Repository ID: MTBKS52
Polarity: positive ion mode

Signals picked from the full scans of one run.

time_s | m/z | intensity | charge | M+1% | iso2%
5 | 182.970 | 1.0e1 | - | - | -
6 | 139.964 | 1.4e1 | - | - | -
7 | 186.956 | 3.1e1 | - | - | -
8 | 139.961 | 1.3e1 | - | - | -
9 | 186.951 | 3.1e1 | - | - | -
9 | 128.951 | 4.5e1 | - | - | -
11 | 241.876 | 8.1e0 | - | - | -
12 | 114.969 | 1.5e1 | - | - | -
12 | 135.942 | 1.3e1 | - | - | -
12 | 113.964 | 4.4e1 | - | - | -
12 | 143.957 | 1.8e1 | - | - | -
12 | 303.880 | 7.7e0 | - | - | -
13 | 159.966 | 1.2e1 | - | - | -
13 | 107.947 | 8.1e0 | - | - | -
17 | 143.955 | 2.0e1 | - | - | -
17 | 117.932 | 2.2e1 | - | - | -
18 | 130.963 | 4.5e1 | - | - | -
19 | 114.959 | 7.2e0 | - | - | -
21 | 128.948 | 4.5e1 | - | - | -
21 | 102.012 | 7.2e0 | - | - | -
22 | 158.003 | 8.1e0 | - | - | -
22 | 145.929 | 2.9e1 | - | - | -
22 | 163.941 | 1.1e1 | - | - | -
22 | 107.948 | 9.1e0 | - | - | -
22 | 154.967 | 8.0e0 | - | - | -
23 | 258.885 | 1.0e1 | - | - | -
23 | 184.979 | 8.5e0 | - | - | -
24 | 117.929 | 1.8e1 | - | - | -
24 | 118.938 | 9.1e0 | - | - | -
25 | 112.958 | 1.0e1 | - | - | -
28 | 135.943 | 8.1e0 | - | - | -
28 | 186.950 | 2.4e1 | - | - | -
29 | 128.951 | 3.9e1 | - | - | -
29 | 145.929 | 2.8e1 | - | - | -
29 | 143.953 | 1.8e1 | - | - | -
29 | 114.968 | 1.3e1 | - | - | -
30 | 258.881 | 1.3e1 | - | - | -
30 | 149.956 | 1.2e1 | - | - | -
30 | 159.962 | 8.1e0 | - | - | -
34 | 139.021 | 8.1e0 | - | - | -
34 | 112.951 | 8.2e0 | - | - | -
35 | 143.959 | 2.0e1 | - | - | -
35 | 195.899 | 8.1e0 | - | - | -
36 | 281.051 | 8.1e0 | - | - | -
37 | 130.965 | 4.1e1 | - | - | -
37 | 145.925 | 2.3e1 | - | - | -
37 | 135.945 | 1.3e1 | - | - | -
38 | 158.000 | 8.1e0 | - | - | -
39 | 118.939 | 9.1e0 | - | - | -
39 | 139.970 | 1.2e1 | - | - | -
39 | 163.945 | 8.1e0 | - | - | -
40 | 158.957 | 4.7e1 | - | - | -
40 | 113.960 | 4.2e1 | - | - | -
41 | 146.165 | 3.7e1 | - | - | -
42 | 301.889 | 3.7e1 | - | - | -
42 | 203.918 | 1.9e1 | - | - | -
42 | 410.915 | 6.6e1 | - | - | -
42 | 130.013 | 2.7e1 | - | - | -
42 | 757.824 | 2.1e1 | - | - | -
42 | 310.881 | 1.7e1 | - | - | -
42 | 113.010 | 1.5e1 | - | - | -
43 | 526.893 | 5.7e1 | - | - | -
43 | 412.915 | 5.2e1 | - | - | -
43 | 256.933 | 3.8e1 | - | - | -
43 | 557.846 | 3.1e1 | - | - | -
43 | 443.858 | 2.8e1 | - | - | -
43 | 132.995 | 2.2e1 | - | - | -
43 | 104.998 | 2.1e1 | - | - | -
43 | 110.316 | 1.9e1 | - | - | -
43 | 643.847 | 5.7e1 | - | - | -
43 | 441.865 | 4.7e1 | - | - | -
43 | 100.023 | 3.6e1 | - | - | -
43 | 367.863 | 1.5e1 | - | - | -
44 | 215.913 | 4.3e1 | - | - | -
44 | 107.957 | 9.1e0 | - | - | -
44 | 117.942 | 2.6e1 | - | - | -
44 | 105.959 | 1.4e1 | - | - | -
46 | 678.696 | 6.7e1 | - | - | -
47 | 1468.277 | 5.2e1 | - | - | -
47 | 1546.198 | 5.2e1 | - | - | -
47 | 957.524 | 4.5e1 | - | - | -
47 | 1020.476 | 4.4e1 | - | - | -
48 | 1532.223 | 4.1e1 | - | - | -
49 | 133.057 | 5.7e1 | - | - | -
50 | 176.889 | 5.0e1 | - | - | -
50 | 312.821 | 4.9e1 | - | - | -
50 | 131.051 | 5.0e1 | - | - | -
51 | 328.995 | 2.3e1 | - | - | -
51 | 150.058 | 1.0e1 | - | - | -
52 | 221.021 | 1.4e1 | - | - | -
52 | 118.084 | 5.1e1 | - | - | -
53 | 203.048 | 5.2e1 | - | - | -
53 | 120.060 | 2.5e1 | - | - | -
55 | 265.011 | 5.5e1 | - | - | -
55 | 157.047 | 4.6e1 | - | - | -
56 | 161.087 | 4.0e1 | - | - | -
56 | 139.032 | 3.7e1 | - | - | -
56 | 489.176 | 6.5e1 | - | - | -
56 | 1749.501 | 6.2e1 | - | - | -
56 | 134.044 | 5.7e1 | - | - | -
